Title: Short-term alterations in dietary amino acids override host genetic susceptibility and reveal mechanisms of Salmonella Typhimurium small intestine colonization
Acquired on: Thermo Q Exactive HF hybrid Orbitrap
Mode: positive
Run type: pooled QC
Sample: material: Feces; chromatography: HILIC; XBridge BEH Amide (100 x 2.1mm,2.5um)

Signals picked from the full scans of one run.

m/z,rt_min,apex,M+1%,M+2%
102.0914,5.64,3.9e5,-,-
397.1845,5.64,3.2e5,-,-
441.2112,5.64,3.0e5,-,-
929.5448,5.64,2.9e5,49,-
223.1078,5.67,1.6e6,14,-
304.1868,5.67,1.3e6,-,-
264.1343,5.67,1.3e6,-,-
286.1762,5.67,1.1e6,15,-
403.2550,5.67,7.0e5,-,-
668.4336,5.67,6.5e5,43,-
360.2129,5.67,6.0e5,-,-
409.2446,5.67,5.5e5,-,-
281.1493,5.67,4.2e5,-,-
283.1400,5.67,3.9e5,-,-
383.2289,5.67,3.7e5,-,-
431.2504,5.67,3.4e5,-,-
394.1972,5.67,2.9e5,-,-
359.2287,5.69,2.4e6,16,-
558.1863,5.69,2.1e6,-,-
286.1397,5.69,1.2e6,-,-
533.3258,5.69,1.0e6,26,-
274.1761,5.69,9.9e5,-,-
297.1446,5.69,9.9e5,14,-
184.0640,5.69,8.7e5,-,-
285.1556,5.69,8.6e5,-,-
401.2394,5.69,7.7e5,-,-
345.2132,5.69,7.7e5,-,-
346.1972,5.69,7.6e5,-,-
168.0658,5.69,7.0e5,-,-
378.1690,5.69,6.9e5,-,-
657.3080,5.69,6.6e5,-,-
498.2884,5.69,6.0e5,37,-
344.1452,5.69,5.8e5,-,-
318.2025,5.69,5.7e5,-,-
358.1971,5.69,5.6e5,-,-
630.3093,5.69,5.0e5,41,-
155.0929,5.69,5.0e5,-,-
312.1918,5.69,4.2e5,-,-
351.1762,5.69,4.0e5,-,-
306.1453,5.69,4.0e5,-,-
143.1180,5.69,4.0e5,-,-
291.1633,5.69,3.7e5,-,-
357.2129,5.69,3.7e5,-,-
86.0605,5.69,3.6e5,-,-
288.1555,5.69,3.4e5,-,-
505.1930,5.69,3.3e5,-,-
462.2669,5.69,3.2e5,-,-
480.2780,5.69,3.1e5,-,-
417.2338,5.69,3.1e5,-,-
219.0977,5.69,3.1e5,-,-
371.2289,5.69,3.0e5,-,-
104.0707,5.71,2.6e6,-,-
320.1452,5.71,2.0e6,-,-
243.1340,5.71,1.9e6,-,-
186.0875,5.71,1.6e6,-,-
172.1664,5.71,1.5e6,-,-
272.1604,5.71,1.2e6,-,-
260.1605,5.71,1.2e6,-,-
221.0957,5.71,1.2e6,20,-
544.3118,5.71,1.0e6,29,18
316.1867,5.71,1.0e6,16,-
224.0780,5.71,9.7e5,-,-
447.2081,5.71,9.6e5,-,-
519.1159,5.71,7.9e5,22,-
208.0641,5.71,7.9e5,-,-
176.1280,5.71,7.8e5,-,-
514.1606,5.71,7.2e5,20,-
264.1078,5.71,7.0e5,-,-
241.0819,5.71,7.0e5,-,-
440.1122,5.71,6.9e5,-,-
268.0928,5.71,6.5e5,-,-
111.1477,5.71,6.1e5,-,-
205.0820,5.71,6.1e5,-,-
295.1293,5.71,5.8e5,-,-
227.1027,5.71,5.6e5,-,-
130.0499,5.71,5.5e5,-,-
213.0870,5.71,4.9e5,-,-
205.1005,5.71,4.9e5,-,-
231.0978,5.71,4.7e5,-,-
871.3674,5.71,4.5e5,-,-
87.0445,5.71,4.5e5,-,-
262.1286,5.71,4.3e5,-,-
249.1081,5.71,4.3e5,-,-
284.1240,5.71,4.3e5,-,-
362.1556,5.71,4.2e5,-,-
84.0449,5.71,3.9e5,-,-
258.1085,5.71,3.8e5,-,-
337.1061,5.71,3.7e5,-,-
337.1715,5.71,3.6e5,-,-
473.2244,5.71,3.5e5,-,-
381.1866,5.71,3.4e5,-,-
276.1080,5.71,3.4e5,-,-
276.1188,5.71,3.3e5,-,-
242.1023,5.71,3.2e5,-,-
400.1816,5.71,3.1e5,-,-
408.1432,5.71,3.0e5,-,-
144.0655,5.71,3.0e5,-,-
334.1397,5.71,3.0e5,-,-
420.1613,5.71,2.9e5,-,-
384.1148,5.73,2.7e6,18,-
